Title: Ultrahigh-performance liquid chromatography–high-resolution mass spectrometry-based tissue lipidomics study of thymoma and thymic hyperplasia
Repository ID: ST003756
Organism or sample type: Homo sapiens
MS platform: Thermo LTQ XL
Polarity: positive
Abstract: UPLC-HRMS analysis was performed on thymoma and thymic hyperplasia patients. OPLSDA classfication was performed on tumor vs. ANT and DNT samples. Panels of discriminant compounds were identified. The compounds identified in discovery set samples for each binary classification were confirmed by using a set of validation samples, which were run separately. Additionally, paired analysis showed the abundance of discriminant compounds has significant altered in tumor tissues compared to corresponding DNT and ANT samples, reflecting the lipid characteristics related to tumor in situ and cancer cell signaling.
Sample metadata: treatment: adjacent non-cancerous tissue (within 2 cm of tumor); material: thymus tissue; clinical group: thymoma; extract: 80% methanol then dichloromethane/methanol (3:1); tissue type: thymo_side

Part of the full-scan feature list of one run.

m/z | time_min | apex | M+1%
202.107 | 13.19 | 1.5e3 | -
293.961 | 13.19 | 1.3e3 | -
215.163 | 13.19 | 1.3e3 | -
167.081 | 13.19 | 1.2e3 | -
146.081 | 13.19 | 1.2e3 | -
200.164 | 13.21 | 1.7e3 | -
685.200 | 13.21 | 1.6e3 | -
132.103 | 13.21 | 1.5e3 | -
130.049 | 13.21 | 1.3e3 | -
304.175 | 13.21 | 1.1e3 | -
227.164 | 13.23 | 2.4e3 | -
170.117 | 13.23 | 1.7e3 | -
167.117 | 13.23 | 1.4e3 | -
116.126 | 13.23 | 1.4e3 | -
237.096 | 13.23 | 1.3e3 | -
209.153 | 13.23 | 1.3e3 | -
204.122 | 13.23 | 1.2e3 | -
143.117 | 13.23 | 1.2e3 | -
687.557 | 13.23 | 1.1e3 | -
242.175 | 13.25 | 1.7e3 | -
185.172 | 13.25 | 1.3e3 | -
569.567 | 13.25 | 1.1e3 | -
191.085 | 13.27 | 3.9e3 | -
131.162 | 13.27 | 1.6e3 | -
284.294 | 13.27 | 1.6e3 | -
157.097 | 13.27 | 1.2e3 | -
132.099 | 13.27 | 1.2e3 | -
152.081 | 13.27 | 1.1e3 | -
398.325 | 13.27 | 1.1e3 | -
122.080 | 13.29 | 1.8e3 | -
217.191 | 13.29 | 1.3e3 | -
189.086 | 13.29 | 1.2e3 | -
286.237 | 13.30 | 1.9e3 | -
362.325 | 13.30 | 1.1e3 | -
320.315 | 13.30 | 1.1e3 | -
169.075 | 13.30 | 1.1e3 | -
495.567 | 13.30 | 1.1e3 | -
794.570 | 13.32 | 2.3e3 | -
610.623 | 13.32 | 1.5e3 | -
586.538 | 13.32 | 1.3e3 | -
